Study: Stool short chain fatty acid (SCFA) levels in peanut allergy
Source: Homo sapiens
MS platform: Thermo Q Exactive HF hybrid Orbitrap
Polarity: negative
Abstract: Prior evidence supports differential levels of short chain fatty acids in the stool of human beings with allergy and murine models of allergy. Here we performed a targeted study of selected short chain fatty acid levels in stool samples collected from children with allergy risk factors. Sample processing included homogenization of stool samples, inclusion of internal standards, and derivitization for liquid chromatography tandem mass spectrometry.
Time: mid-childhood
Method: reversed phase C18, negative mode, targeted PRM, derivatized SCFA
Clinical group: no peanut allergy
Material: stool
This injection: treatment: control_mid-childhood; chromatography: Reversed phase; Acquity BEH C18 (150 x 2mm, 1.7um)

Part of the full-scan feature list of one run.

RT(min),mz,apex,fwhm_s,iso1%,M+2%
10.58,250.120,3.3e4,3,-,-
10.58,305.119,2.2e4,3,-,-
10.58,362.970,9.6e3,3,-,-
10.58,322.998,9.5e3,3,-,-
10.58,361.013,8.7e3,3,-,-
10.58,227.011,8.6e3,2,-,-
10.58,174.914,7.5e3,3,-,-
10.59,195.005,1.2e4,9,-,-
10.59,331.039,9.4e3,6,-,-
10.59,379.004,8.7e3,7,-,-
10.59,159.981,7.6e3,4,-,-
10.59,359.034,7.0e3,4,-,-
10.59,343.868,1.1e4,4,-,-
10.59,198.922,9.7e3,2,-,-
10.60,315.058,2.2e4,3,-,-
10.60,178.993,2.2e4,9,-,-
10.60,360.993,1.0e4,7,-,-
10.60,216.993,1.0e4,4,-,-
10.60,374.014,8.3e3,5,-,-
10.60,229.901,8.2e3,5,-,-
10.60,297.047,2.0e4,3,-,-
10.60,459.048,9.1e3,13,-,-
10.60,304.915,8.8e3,7,-,-
10.61,258.981,1.4e4,7,-,-
10.61,345.039,9.2e3,3,-,-
10.61,242.990,7.5e3,4,-,-
10.62,280.986,2.2e4,6,-,-
10.62,429.001,1.2e4,40,-,-
10.62,322.978,9.6e3,4,-,-
10.62,262.852,9.3e3,2,-,-
10.62,409.051,8.3e3,4,-,-
10.62,499.004,7.7e3,4,-,-
10.62,224.996,7.6e3,2,-,-
10.62,262.120,1.1e4,2,-,-
10.62,289.032,1.0e4,7,-,-
10.62,434.992,9.8e3,16,-,-
10.62,273.919,8.7e3,3,-,-
10.62,199.899,8.4e3,6,-,-
10.62,152.996,8.2e3,2,-,-
10.62,153.868,7.7e3,5,-,-
10.62,247.020,9.7e3,7,-,-
10.62,285.037,8.9e3,9,-,-
10.62,188.887,8.0e3,4,-,-
10.63,380.995,1.4e4,3,-,-
10.63,385.015,1.3e4,1,-,-
10.63,267.010,1.2e4,69,-,-
10.63,402.040,1.2e4,1,-,-
10.63,481.030,1.0e4,12,-,-
10.63,397.051,9.0e3,3,-,-
10.63,308.917,8.8e3,3,-,-
10.63,361.050,8.7e3,8,-,-
10.63,330.110,2.4e4,3,-,-
10.63,235.990,1.8e4,6,-,-
10.63,285.102,1.1e4,3,-,-
10.63,180.923,8.1e3,3,-,-
10.63,407.036,7.6e3,2,-,-
10.64,311.834,9.3e3,21,-,-
10.64,248.996,8.2e3,4,-,-
10.64,271.038,8.2e3,4,-,-
10.64,187.018,8.1e3,3,-,-
10.64,313.033,7.4e3,3,-,-
10.64,323.034,9.9e3,3,-,-
10.64,196.947,9.1e3,8,-,-
10.64,459.028,8.8e3,10,-,-
10.65,414.151,1.3e4,4,-,-
10.65,485.025,9.2e3,5,-,-
10.65,442.895,8.8e3,5,-,-
10.65,241.892,8.5e3,4,-,-
10.65,375.029,7.8e3,2,-,-
10.66,338.989,9.6e3,4,-,-
10.66,327.181,8.5e3,4,-,-
10.66,232.935,8.4e3,3,-,-
10.66,437.007,7.2e3,2,-,-
10.66,250.888,9.6e3,15,-,-
10.66,208.106,9.3e3,5,-,-
10.66,356.980,8.8e3,4,-,-
10.66,372.975,8.4e3,4,-,-
10.66,187.941,8.3e3,5,-,-
10.66,171.831,3.4e4,6,-,-
10.66,424.011,1.1e4,18,-,-
10.66,463.039,8.6e3,5,-,-
10.67,319.080,1.0e4,3,-,-
10.67,306.982,1.0e4,5,-,-
10.67,301.028,9.5e3,7,-,-
10.67,234.912,7.9e3,2,-,-
10.67,403.234,1.1e4,2,-,-
10.67,396.995,9.2e3,2,-,-
10.67,352.988,8.9e3,2,-,-
10.68,262.852,9.1e3,10,-,-
10.68,264.935,8.3e3,3,-,-
10.68,172.830,7.8e3,2,-,-
10.68,413.042,9.5e3,3,-,-
10.68,304.914,8.8e3,2,-,-
10.69,208.073,3.4e4,3,-,-
10.69,255.151,2.3e4,3,-,-
10.69,335.054,9.6e3,4,-,-
10.69,344.007,6.8e3,3,-,-
10.69,499.005,6.8e3,2,-,-
10.69,342.984,1.3e4,18,-,-
10.69,429.017,1.0e4,27,-,-
10.70,218.057,2.0e4,3,-,-
10.70,228.903,9.4e3,5,-,-
10.70,368.890,7.6e3,2,-,-
10.70,257.026,7.5e3,3,-,-
10.71,367.060,9.1e3,13,-,-
10.71,185.027,8.8e3,4,-,-
10.71,251.031,8.6e3,4,-,-
10.71,186.998,8.4e3,2,-,-
10.71,160.892,7.4e3,3,-,-
10.71,190.949,6.4e3,2,-,-
10.71,229.145,1.8e4,4,-,-
10.71,236.979,9.9e3,2,-,-
10.71,235.004,8.4e3,3,-,-
10.72,422.184,1.2e4,1,-,-
10.72,329.064,8.9e3,2,-,-
10.72,459.048,8.9e3,6,-,-
10.72,334.994,9.1e3,3,-,-
10.72,242.875,8.7e3,2,-,-
10.72,396.995,8.3e3,2,-,-
10.72,261.016,7.8e3,4,-,-
10.73,286.097,1.2e4,3,-,-
10.73,299.017,1.0e4,8,-,-
10.73,443.053,9.3e3,2,-,-
10.73,287.122,9.1e3,5,-,-
10.73,292.011,8.7e3,8,-,-
10.73,359.034,7.8e3,6,-,-
10.73,282.950,9.5e3,13,-,-
10.73,327.181,9.0e3,2,-,-
10.73,234.984,8.4e3,6,-,-
10.73,331.039,8.2e3,7,-,-
10.73,267.909,7.4e3,2,-,-
10.73,399.047,6.9e3,2,-,-
10.74,315.182,1.4e4,3,-,-
10.74,289.008,8.7e3,2,-,-
10.74,214.994,2.7e4,9,-,-
10.74,223.902,9.6e3,4,-,-
10.74,285.037,7.9e3,2,-,-
10.74,365.061,7.4e3,2,-,-
10.74,327.028,8.7e3,2,-,-
10.74,297.037,8.2e3,2,-,-
10.75,227.011,1.1e4,16,-,-
10.75,446.907,1.1e4,36,-,-
10.75,285.001,1.0e4,14,-,-
10.75,159.981,8.3e3,2,-,-
10.76,174.998,1.0e4,15,-,-
10.76,195.005,9.7e3,3,-,-
10.76,425.006,9.2e3,5,-,-
10.76,356.831,1.0e4,6,-,-
10.76,260.005,1.0e4,6,-,-
10.76,160.892,8.7e3,4,-,-
10.76,166.014,8.2e3,10,-,-
10.76,344.007,7.6e3,1,-,-
10.77,330.900,9.7e3,6,-,-
10.77,265.951,9.1e3,5,-,-
10.77,235.862,1.8e4,12,-,-
10.77,282.981,9.9e3,4,-,-
10.77,418.308,9.0e3,7,-,-
10.77,366.984,8.9e3,2,-,-
10.77,345.039,8.6e3,2,-,-
10.78,487.235,2.3e4,3,-,-
10.78,235.992,9.1e3,2,-,-
10.78,174.914,7.4e3,3,-,-
10.79,343.868,8.6e3,4,-,-
10.79,463.039,8.0e3,4,-,-
10.79,248.996,1.0e4,6,-,-
10.79,409.031,1.0e4,10,-,-
10.79,187.038,6.9e3,2,-,-
10.79,437.007,1.0e4,2,-,-
10.79,379.020,9.7e3,3,-,-
10.79,379.005,8.9e3,12,-,-
10.80,483.334,2.0e4,3,-,-
10.80,461.007,1.1e4,35,-,-
10.80,245.005,1.1e4,22,-,-
10.80,369.121,9.8e3,1,-,-
10.80,251.015,8.1e3,4,-,-
10.80,199.899,9.3e3,7,-,-
10.80,229.874,9.1e3,7,-,-
10.80,185.027,8.7e3,4,-,-
10.80,279.027,7.7e3,5,-,-
10.81,297.037,9.0e3,2,-,-
10.81,152.996,8.8e3,12,-,-
10.81,256.890,2.2e4,4,-,-
10.81,456.994,8.3e3,4,-,-
10.82,237.945,1.4e4,3,-,-
10.82,425.006,1.1e4,2,-,-
10.82,266.948,1.1e4,2,-,-
10.82,237.016,1.0e4,4,-,-
10.82,459.028,9.1e3,2,-,-
10.82,345.039,9.0e3,5,-,-
10.82,254.892,2.4e4,5,-,-
10.82,172.830,1.2e4,5,-,-
10.82,343.080,1.2e4,2,-,-
10.82,223.902,9.9e3,2,-,-
10.82,304.914,9.5e3,2,-,-
10.82,442.895,9.2e3,4,-,-
10.82,449.044,9.2e3,13,-,-
10.82,352.989,9.0e3,6,-,-
10.82,479.016,8.9e3,6,-,-
10.82,212.996,8.9e3,10,-,-
10.82,186.998,7.6e3,3,-,-
